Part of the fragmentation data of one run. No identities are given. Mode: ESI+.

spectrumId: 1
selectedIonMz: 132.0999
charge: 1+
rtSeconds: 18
m/z | Intensität
---: | ---:
51.022 | 4
54.935 | 6
55.028 | 4
55.933 | 67
56.941 | 31
58.063 | 100
59.070 | 7
60.079 | 5
61.009 | 7
63.996 | 18
70.939 | 11
70.956 | 4
71.927 | 9
72.935 | 55
90.039 | 3
101.906 | 6
118.060 | 8
119.915 | 4

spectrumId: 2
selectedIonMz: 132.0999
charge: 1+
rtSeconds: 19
m/z | Intensität
---: | ---:
53.936 | 6
55.931 | 52
56.044 | 4
56.940 | 28
57.932 | 4
58.062 | 100
59.071 | 7
61.008 | 7
63.019 | 5
63.995 | 5
67.037 | 3
70.937 | 4
71.925 | 10
72.933 | 43
73.935 | 4
87.901 | 3
100.910 | 4
130.056 | 3

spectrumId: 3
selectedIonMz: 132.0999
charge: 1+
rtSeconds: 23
m/z | Intensität
---: | ---:
55.929 | 41
56.936 | 18
58.060 | 100
59.064 | 5
63.992 | 8
70.954 | 3
71.925 | 4
72.932 | 30
88.906 | 3

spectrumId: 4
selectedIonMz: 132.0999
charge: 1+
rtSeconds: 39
m/z | Intensität
---: | ---:
52.986 | 5
54.994 | 22
55.061 | 23
55.981 | 71
56.988 | 100
57.014 | 11
61.058 | 14
62.977 | 6
63.068 | 7
69.033 | 16
69.986 | 6
71.981 | 11
72.987 | 59
73.077 | 11
77.087 | 11
88.072 | 19
88.968 | 12
89.092 | 23

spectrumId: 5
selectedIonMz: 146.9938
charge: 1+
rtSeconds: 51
m/z | Intensität
---: | ---:
55.933 | 58
56.941 | 29
56.963 | 18
58.063 | 100
59.075 | 26
63.999 | 10
68.984 | 18
69.980 | 16
70.954 | 21
70.978 | 28
72.934 | 25
79.020 | 43
83.938 | 18
87.979 | 22
88.978 | 39
96.945 | 13
102.994 | 19
106.063 | 11

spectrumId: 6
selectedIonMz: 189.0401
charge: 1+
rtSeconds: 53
m/z | Intensität
---: | ---:
51.011 | 8
55.044 | 8
55.925 | 7
57.059 | 60
58.055 | 10
64.993 | 7
68.971 | 100
69.971 | 12
70.930 | 17
85.015 | 13
85.956 | 7
86.964 | 27
86.980 | 9
87.974 | 16
88.963 | 8
100.006 | 7
132.058 | 7
134.043 | 10

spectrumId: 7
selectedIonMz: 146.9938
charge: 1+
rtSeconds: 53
m/z | Intensität
---: | ---:
55.925 | 37
55.964 | 19
57.059 | 23
58.055 | 100
59.063 | 12
61.003 | 7
62.009 | 18
63.015 | 7
64.915 | 6
65.027 | 23
68.974 | 17
70.947 | 13
71.917 | 19
72.928 | 13
79.013 | 12
85.958 | 24
87.972 | 6
105.044 | 12

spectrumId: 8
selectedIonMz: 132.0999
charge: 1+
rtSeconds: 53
m/z | Intensität
---: | ---:
54.925 | 5
55.921 | 31
56.037 | 6
56.929 | 7
58.053 | 100
59.056 | 18
60.066 | 10
65.021 | 6
70.930 | 5
71.917 | 6
72.925 | 20
77.025 | 5
79.008 | 4
86.960 | 5
87.891 | 9

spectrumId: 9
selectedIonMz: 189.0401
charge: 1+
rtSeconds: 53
m/z | Intensität
---: | ---:
55.921 | 20
57.019 | 7
57.058 | 19
58.023 | 17
58.053 | 24
59.066 | 15
59.940 | 10
67.985 | 8
68.971 | 100
69.970 | 60
70.967 | 48
72.927 | 5
84.946 | 20
86.961 | 64
87.967 | 53
91.040 | 9
100.899 | 31
110.996 | 8

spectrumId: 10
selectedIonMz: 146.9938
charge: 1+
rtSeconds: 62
m/z | Intensität
---: | ---:
52.003 | 10
58.064 | 100
61.007 | 11
61.082 | 14
63.997 | 14
67.057 | 22
68.981 | 40
70.955 | 11
70.981 | 11
77.040 | 19
79.023 | 35
79.053 | 16
87.981 | 30
88.932 | 25
89.980 | 12
100.918 | 9
102.089 | 25
102.989 | 17

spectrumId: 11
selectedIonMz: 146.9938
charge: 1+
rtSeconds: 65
m/z | Intensität
---: | ---:
53.035 | 25
58.064 | 41
61.010 | 10
62.016 | 15
68.982 | 100
69.987 | 10
70.957 | 9
70.980 | 17
71.925 | 9
77.037 | 21
79.020 | 37
85.967 | 21
87.978 | 13
90.906 | 15
95.985 | 11
96.987 | 9
102.986 | 14
134.959 | 12

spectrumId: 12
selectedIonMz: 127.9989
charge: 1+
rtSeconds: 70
m/z | Intensität
---: | ---:
50.984 | 8
51.940 | 6
51.986 | 37
55.057 | 10
55.936 | 33
56.943 | 12
56.969 | 4
57.986 | 5
58.065 | 100
62.984 | 4
71.052 | 11
80.952 | 17
84.958 | 11
85.967 | 13
86.964 | 7
97.079 | 6
102.048 | 14

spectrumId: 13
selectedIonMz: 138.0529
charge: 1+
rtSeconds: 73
m/z | Intensität
---: | ---:
51.025 | 5
52.031 | 5
53.038 | 8
55.935 | 6
55.979 | 5
60.951 | 8
60.987 | 100
62.983 | 18
65.038 | 20
66.046 | 5
67.017 | 7
67.053 | 4
77.042 | 10
78.036 | 7
79.043 | 13
80.037 | 6
92.052 | 6
94.072 | 5

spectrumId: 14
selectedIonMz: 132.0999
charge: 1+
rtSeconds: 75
m/z | Intensität
---: | ---:
51.019 | 6
53.037 | 5
55.933 | 13
56.940 | 10
57.055 | 4
57.933 | 6
58.064 | 100
59.074 | 16
60.079 | 8
65.041 | 4
80.965 | 3
106.061 | 7

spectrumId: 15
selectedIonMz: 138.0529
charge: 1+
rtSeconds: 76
m/z | Intensität
---: | ---:
51.021 | 7
52.030 | 12
53.038 | 8
55.052 | 5
57.931 | 5
59.952 | 5
60.949 | 13
60.987 | 100
62.981 | 7
65.038 | 9
67.043 | 4
76.962 | 4
77.041 | 4
78.035 | 5
79.042 | 13
80.012 | 6
87.953 | 4
94.065 | 5

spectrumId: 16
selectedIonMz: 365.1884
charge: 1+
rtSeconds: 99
m/z | Intensität
---: | ---:
58.062 | 97
87.023 | 36
114.087 | 29
124.111 | 74
134.991 | 48
135.063 | 66
163.056 | 36
168.077 | 37
182.085 | 28
188.828 | 41
192.115 | 42
221.145 | 38
241.101 | 36
241.140 | 28
273.170 | 36
274.169 | 38
285.164 | 33
328.282 | 100

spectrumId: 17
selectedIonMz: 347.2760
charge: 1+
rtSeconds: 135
m/z | Intensität
---: | ---:
72.080 | 4
108.045 | 24
136.080 | 3
149.107 | 24
150.092 | 100
151.094 | 18
164.106 | 3
189.162 | 3
192.114 | 26
246.185 | 17
247.197 | 3
285.235 | 5
286.230 | 3
288.231 | 33
289.233 | 15
330.253 | 4
347.278 | 4

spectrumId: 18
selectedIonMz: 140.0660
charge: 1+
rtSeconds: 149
m/z | Intensität
---: | ---:
51.024 | 62
55.057 | 62
60.987 | 37
62.984 | 8
65.972 | 31
83.937 | 34
84.078 | 56
97.056 | 31
115.045 | 100

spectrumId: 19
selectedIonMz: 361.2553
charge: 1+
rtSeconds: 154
m/z | Intensität
---: | ---:
72.081 | 18
81.067 | 9
98.057 | 7
163.072 | 10
188.114 | 6
195.112 | 6
203.147 | 8
213.126 | 6
219.125 | 6
231.135 | 45
232.138 | 6
232.170 | 6
260.164 | 100
261.171 | 18
274.214 | 6
302.212 | 31
303.219 | 18
361.255 | 11

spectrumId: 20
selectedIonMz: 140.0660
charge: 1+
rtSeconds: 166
m/z | Intensität
---: | ---:
55.051 | 23
55.932 | 4
58.065 | 22
68.052 | 67
73.052 | 100
115.050 | 20

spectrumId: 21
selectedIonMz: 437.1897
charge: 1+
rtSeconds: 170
m/z | Intensität
---: | ---:
88.020 | 77
97.024 | 45
112.085 | 34
184.074 | 72
199.064 | 30
211.085 | 63
303.114 | 26
313.171 | 14
437.190 | 100

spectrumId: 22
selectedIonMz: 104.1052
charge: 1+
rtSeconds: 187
m/z | Intensität
---: | ---:
50.015 | 8
51.022 | 6
57.989 | 4
58.066 | 100
59.066 | 6
60.080 | 4
62.983 | 9
74.921 | 25
89.942 | 4
90.915 | 6

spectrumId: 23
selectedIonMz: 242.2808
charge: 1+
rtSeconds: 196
m/z | Intensität
---: | ---:
57.047 | 13
57.070 | 100
70.063 | 12
157.102 | 10
159.010 | 12
159.024 | 4
186.777 | 4

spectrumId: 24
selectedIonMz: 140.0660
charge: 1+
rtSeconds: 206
m/z | Intensität
---: | ---:
58.064 | 100
59.008 | 14
84.083 | 63
101.038 | 14
115.053 | 45
122.095 | 56
128.065 | 53

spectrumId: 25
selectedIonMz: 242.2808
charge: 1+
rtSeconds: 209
m/z | Intensität
---: | ---:
57.070 | 100
72.087 | 14
73.024 | 19
81.075 | 6
124.108 | 11
142.073 | 10
144.088 | 14
163.104 | 4
165.049 | 8
229.069 | 5

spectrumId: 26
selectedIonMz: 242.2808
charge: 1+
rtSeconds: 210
m/z | Intensität
---: | ---:
57.071 | 100
58.073 | 33
71.087 | 53
91.052 | 16
105.043 | 38
119.014 | 19
135.104 | 9
138.055 | 21
140.049 | 21
141.068 | 11
173.077 | 11
185.960 | 17
216.104 | 16

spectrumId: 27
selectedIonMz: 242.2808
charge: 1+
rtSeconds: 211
m/z | Intensität
---: | ---:
57.069 | 100
58.070 | 16
71.080 | 5
84.079 | 7
86.057 | 11
110.989 | 9
124.111 | 4
143.087 | 5

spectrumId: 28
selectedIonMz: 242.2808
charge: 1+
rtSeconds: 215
m/z | Intensität
---: | ---:
57.071 | 100
77.036 | 8
93.065 | 16
108.048 | 26
110.062 | 10
112.075 | 4
156.090 | 8

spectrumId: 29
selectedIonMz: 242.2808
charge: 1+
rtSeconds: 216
m/z | Intensität
---: | ---:
57.070 | 100
93.057 | 4
97.089 | 6

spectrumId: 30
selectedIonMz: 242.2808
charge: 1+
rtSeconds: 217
m/z | Intensität
---: | ---:
57.071 | 100
58.071 | 16
67.056 | 19
91.051 | 22
121.027 | 4
134.056 | 8
143.088 | 12
182.077 | 10

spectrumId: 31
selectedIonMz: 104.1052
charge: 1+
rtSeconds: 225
m/z | Intensität
---: | ---:
50.018 | 12
51.021 | 23
56.048 | 14
58.067 | 100
60.083 | 11
74.924 | 47
77.038 | 16
88.938 | 3
91.052 | 10
91.925 | 3

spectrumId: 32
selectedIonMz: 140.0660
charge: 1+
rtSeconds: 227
m/z | Intensität
---: | ---:
56.051 | 100
59.071 | 41
67.043 | 84
68.047 | 54

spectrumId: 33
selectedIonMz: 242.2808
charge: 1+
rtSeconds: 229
m/z | Intensität
---: | ---:
55.015 | 6
57.070 | 100
71.082 | 17
77.036 | 7
90.036 | 4
91.050 | 13
103.058 | 8
118.040 | 7
181.066 | 11

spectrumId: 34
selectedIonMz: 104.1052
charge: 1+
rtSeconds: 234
m/z | Intensität
---: | ---:
51.021 | 36
58.065 | 100
60.078 | 18
74.922 | 11

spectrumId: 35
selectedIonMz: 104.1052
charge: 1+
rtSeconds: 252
m/z | Intensität
---: | ---:
50.018 | 27
51.021 | 29
56.047 | 7
58.065 | 100
59.071 | 13
60.078 | 30
67.045 | 18
74.923 | 35
77.036 | 14

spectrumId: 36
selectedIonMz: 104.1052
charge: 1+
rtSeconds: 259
m/z | Intensität
---: | ---:
51.020 | 15
58.065 | 100
59.062 | 7
65.036 | 4
74.923 | 11
77.036 | 5
92.046 | 6

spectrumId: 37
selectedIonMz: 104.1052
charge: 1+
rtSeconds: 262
m/z | Intensität
---: | ---:
51.023 | 21
58.066 | 100
59.070 | 5
60.084 | 10
66.045 | 17
74.921 | 7
76.044 | 5
76.936 | 13

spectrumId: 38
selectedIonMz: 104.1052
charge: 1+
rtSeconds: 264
m/z | Intensität
---: | ---:
51.021 | 26
58.066 | 100
60.083 | 4
68.052 | 9
74.922 | 29
75.933 | 14
80.047 | 14
87.928 | 8
88.942 | 9

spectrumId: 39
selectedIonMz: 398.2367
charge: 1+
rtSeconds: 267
m/z | Intensität
---: | ---:
55.020 | 11
69.068 | 16
81.068 | 9
91.053 | 20
95.012 | 7
97.102 | 5
113.019 | 17
121.099 | 14
149.094 | 5
198.083 | 5
215.180 | 13
269.138 | 14
286.178 | 10
295.191 | 8
344.233 | 8
382.223 | 8
382.325 | 5
398.238 | 100

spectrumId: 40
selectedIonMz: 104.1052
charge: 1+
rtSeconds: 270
m/z | Intensität
---: | ---:
51.023 | 18
58.066 | 100
59.931 | 6
88.939 | 7

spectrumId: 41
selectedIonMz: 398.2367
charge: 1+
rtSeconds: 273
m/z | Intensität
---: | ---:
57.068 | 9
58.065 | 13
62.979 | 7
64.975 | 9
81.032 | 12
91.054 | 10
111.041 | 11
113.093 | 11
122.071 | 9
133.100 | 21
135.065 | 16
163.109 | 10
198.018 | 9
231.116 | 11
369.141 | 10
382.205 | 9
398.240 | 100

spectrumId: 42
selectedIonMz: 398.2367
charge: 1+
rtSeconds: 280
m/z | Intensität
---: | ---:
57.031 | 7
57.069 | 6
91.056 | 1
93.067 | 11
94.070 | 4
107.047 | 2
107.085 | 4
121.060 | 2
123.078 | 6
163.097 | 12
220.966 | 1
226.062 | 4
263.966 | 6
314.174 | 4
382.201 | 6
398.238 | 100

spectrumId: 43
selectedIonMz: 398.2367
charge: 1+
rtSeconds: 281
m/z | Intensität
---: | ---:
67.015 | 21
92.054 | 24
95.049 | 3
113.024 | 27
137.091 | 20
161.093 | 12
311.186 | 7
343.155 | 7
398.239 | 100

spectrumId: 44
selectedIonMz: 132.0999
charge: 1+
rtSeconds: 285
m/z | Intensität
---: | ---:
58.067 | 100
65.037 | 7
74.921 | 9
77.036 | 11
93.055 | 9
102.955 | 15

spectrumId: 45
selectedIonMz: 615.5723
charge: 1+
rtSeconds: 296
m/z | Intensität
---: | ---:
57.072 | 3
59.047 | 17
60.052 | 9
72.083 | 10
87.046 | 5
154.088 | 6
190.038 | 7
198.086 | 4
233.072 | 4
242.285 | 10
318.107 | 15
376.253 | 9
377.256 | 12
429.225 | 5
430.247 | 5
573.372 | 3
594.404 | 5
615.579 | 100

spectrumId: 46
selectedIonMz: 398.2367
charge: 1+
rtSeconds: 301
m/z | Intensität
---: | ---:
109.099 | 11
195.995 | 26
216.176 | 8
311.313 | 5
354.217 | 11
382.186 | 4
383.214 | 13
398.237 | 100

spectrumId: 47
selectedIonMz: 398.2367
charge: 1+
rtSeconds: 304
m/z | Intensität
---: | ---:
62.984 | 12
73.026 | 14
85.026 | 4
91.056 | 29
92.052 | 9
108.050 | 4
157.099 | 6
199.153 | 3
210.123 | 4
218.147 | 5
353.229 | 8
398.242 | 100

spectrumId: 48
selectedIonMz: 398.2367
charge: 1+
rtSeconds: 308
m/z | Intensität
---: | ---:
91.060 | 22
92.056 | 100
109.062 | 33
129.985 | 25
141.081 | 9
146.106 | 64
176.125 | 53
228.074 | 22
281.197 | 42
283.114 | 9
384.212 | 15

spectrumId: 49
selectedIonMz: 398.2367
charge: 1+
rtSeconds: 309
m/z | Intensität
---: | ---:
59.050 | 5
69.032 | 9
91.057 | 10
297.155 | 6
311.176 | 16
345.132 | 1
398.241 | 100

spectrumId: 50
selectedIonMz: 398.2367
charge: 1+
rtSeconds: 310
m/z | Intensität
---: | ---:
73.026 | 5
91.057 | 11
111.051 | 6
112.088 | 7
128.111 | 3
137.026 | 6
190.119 | 8
195.990 | 5
313.174 | 10
346.141 | 6
398.237 | 100

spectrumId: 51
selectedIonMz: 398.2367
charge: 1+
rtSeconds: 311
m/z | Intensität
---: | ---:
76.073 | 9
85.995 | 9
91.053 | 32
135.076 | 6
284.198 | 3
383.212 | 7
398.241 | 100

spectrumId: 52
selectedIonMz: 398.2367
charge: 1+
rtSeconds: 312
m/z | Intensität
---: | ---:
57.031 | 50
91.054 | 100
256.148 | 22
275.149 | 28
326.211 | 21
375.978 | 24

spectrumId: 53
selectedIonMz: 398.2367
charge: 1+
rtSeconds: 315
m/z | Intensität
---: | ---:
91.016 | 11
91.053 | 10
146.094 | 4
159.121 | 4
236.088 | 6
330.201 | 3
354.230 | 4
355.208 | 8
382.205 | 10
398.239 | 100

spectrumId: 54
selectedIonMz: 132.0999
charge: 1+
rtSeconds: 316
m/z | Intensität
---: | ---:
56.047 | 9
58.067 | 100
60.079 | 13
62.927 | 7
67.028 | 5
73.025 | 7
78.034 | 11
79.055 | 12
93.057 | 8
102.953 | 17

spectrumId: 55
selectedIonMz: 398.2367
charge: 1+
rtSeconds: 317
m/z | Intensität
---: | ---:
73.032 | 8
90.975 | 6
91.054 | 31
92.056 | 6
95.050 | 11
113.028 | 19
135.080 | 10
200.127 | 10
237.153 | 7
312.182 | 7
353.230 | 3
398.242 | 100

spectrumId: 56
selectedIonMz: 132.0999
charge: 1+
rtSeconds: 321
m/z | Intensität
---: | ---:
58.065 | 100
59.073 | 34
62.929 | 13
64.926 | 8
71.074 | 17
73.026 | 15
79.052 | 29
115.051 | 11

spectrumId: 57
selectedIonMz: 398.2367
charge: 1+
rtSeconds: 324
m/z | Intensität
---: | ---:
208.130 | 13
313.173 | 7
326.201 | 6
398.241 | 100

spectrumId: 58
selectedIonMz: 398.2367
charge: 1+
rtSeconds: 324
m/z | Intensität
---: | ---:
90.979 | 54
91.056 | 100
184.982 | 30
209.984 | 19
245.111 | 17

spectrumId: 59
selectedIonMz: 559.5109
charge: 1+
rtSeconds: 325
m/z | Intensität
---: | ---:
62.981 | 19
83.049 | 10
87.102 | 21
95.009 | 17
110.036 | 20
140.070 | 17
152.073 | 8
155.085 | 23
184.070 | 12
184.104 | 16
198.087 | 10
415.250 | 9
430.228 | 11
508.263 | 8
513.385 | 10
515.309 | 19
517.495 | 8
559.515 | 100

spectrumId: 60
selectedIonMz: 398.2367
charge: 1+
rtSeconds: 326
m/z | Intensität
---: | ---:
59.048 | 9
91.050 | 8
129.985 | 9
231.194 | 14
313.166 | 17
314.166 | 9
398.240 | 100

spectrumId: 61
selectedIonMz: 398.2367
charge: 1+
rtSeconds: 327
m/z | Intensität
---: | ---:
81.032 | 14
85.995 | 7
91.052 | 24
195.994 | 9
219.913 | 4
284.133 | 4
313.172 | 11
398.240 | 100

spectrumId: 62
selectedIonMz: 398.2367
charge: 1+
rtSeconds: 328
m/z | Intensität
---: | ---:
81.071 | 3
91.053 | 14
93.068 | 10
107.085 | 6
109.062 | 6
122.103 | 23
211.097 | 5
231.154 | 5
383.206 | 17
393.736 | 6
395.775 | 3
398.239 | 100

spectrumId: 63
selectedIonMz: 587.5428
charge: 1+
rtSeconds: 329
m/z | Intensität
---: | ---:
62.981 | 8
168.070 | 93
308.095 | 62
369.156 | 55
372.246 | 100
543.343 | 35
544.335 | 62
584.789 | 14

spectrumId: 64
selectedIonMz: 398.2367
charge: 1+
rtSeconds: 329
m/z | Intensität
---: | ---:
92.056 | 90
138.970 | 100
149.096 | 34
355.038 | 44
382.206 | 22

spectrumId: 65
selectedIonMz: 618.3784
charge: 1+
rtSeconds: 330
m/z | Intensität
---: | ---:
81.032 | 46
110.095 | 27
154.083 | 38
189.167 | 50
240.071 | 20
241.044 | 19
265.072 | 34
273.224 | 29
294.116 | 28
309.996 | 28
398.295 | 21
430.187 | 19
430.237 | 100
516.310 | 29
531.302 | 28
573.363 | 32
603.362 | 37
604.377 | 24

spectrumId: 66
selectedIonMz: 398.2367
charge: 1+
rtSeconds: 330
m/z | Intensität
---: | ---:
67.014 | 21
81.072 | 13
89.064 | 19
91.054 | 61
109.067 | 10
238.087 | 3
282.270 | 15
371.045 | 7
382.211 | 4
398.239 | 100

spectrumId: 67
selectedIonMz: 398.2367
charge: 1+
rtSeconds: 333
m/z | Intensität
---: | ---:
81.072 | 7
91.055 | 17
96.043 | 3
107.085 | 7
122.067 | 2
191.069 | 2
313.171 | 4
314.189 | 2
383.226 | 9
383.280 | 1
398.238 | 100

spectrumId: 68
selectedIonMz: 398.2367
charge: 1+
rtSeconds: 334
m/z | Intensität
---: | ---:
62.979 | 11
169.101 | 22
170.120 | 6
172.170 | 18
344.227 | 7
382.192 | 3
398.239 | 100

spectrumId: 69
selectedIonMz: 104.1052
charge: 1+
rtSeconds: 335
m/z | Intensität
---: | ---:
52.029 | 19
58.043 | 8
58.065 | 100
61.084 | 14
74.924 | 10
79.045 | 5
91.923 | 3

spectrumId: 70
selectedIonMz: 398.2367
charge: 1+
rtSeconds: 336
m/z | Intensität
---: | ---:
57.073 | 5
67.017 | 3
84.079 | 12
85.998 | 10
100.076 | 17
123.044 | 10
164.099 | 19
246.218 | 21
320.126 | 7
355.213 | 17
355.232 | 10
384.245 | 4
385.945 | 5
398.240 | 100

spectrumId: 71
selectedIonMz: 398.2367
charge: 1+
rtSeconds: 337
m/z | Intensität
---: | ---:
73.028 | 4
91.053 | 5
95.082 | 16
96.043 | 3
99.044 | 14
137.064 | 9
158.092 | 9
214.095 | 4
340.261 | 7
382.210 | 2
398.240 | 100

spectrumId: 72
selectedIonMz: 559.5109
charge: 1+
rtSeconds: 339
m/z | Intensität
---: | ---:
83.083 | 27
84.078 | 25
87.048 | 34
110.033 | 52
149.017 | 37
168.074 | 52
177.012 | 30
183.066 | 11
184.985 | 36
197.023 | 35
226.115 | 17
387.169 | 13
387.225 | 50
515.310 | 100
515.347 | 37
516.328 | 46
517.377 | 41
542.456 | 16

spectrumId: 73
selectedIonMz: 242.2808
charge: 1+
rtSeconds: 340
m/z | Intensität
---: | ---:
56.057 | 14
57.070 | 100
98.017 | 31

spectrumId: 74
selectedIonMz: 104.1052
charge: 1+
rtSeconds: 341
m/z | Intensität
---: | ---:
58.066 | 100
77.013 | 15

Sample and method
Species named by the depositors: Marine sponges, algae and tunicates
Study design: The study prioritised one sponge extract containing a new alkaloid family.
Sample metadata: extract: n-BuOH partition of EtOH extract; material: marine sponge n-BuOH extract; method: UPLC-QTOF MS/MS, Agilent 6545
Dataset: Marine Specimens Lab
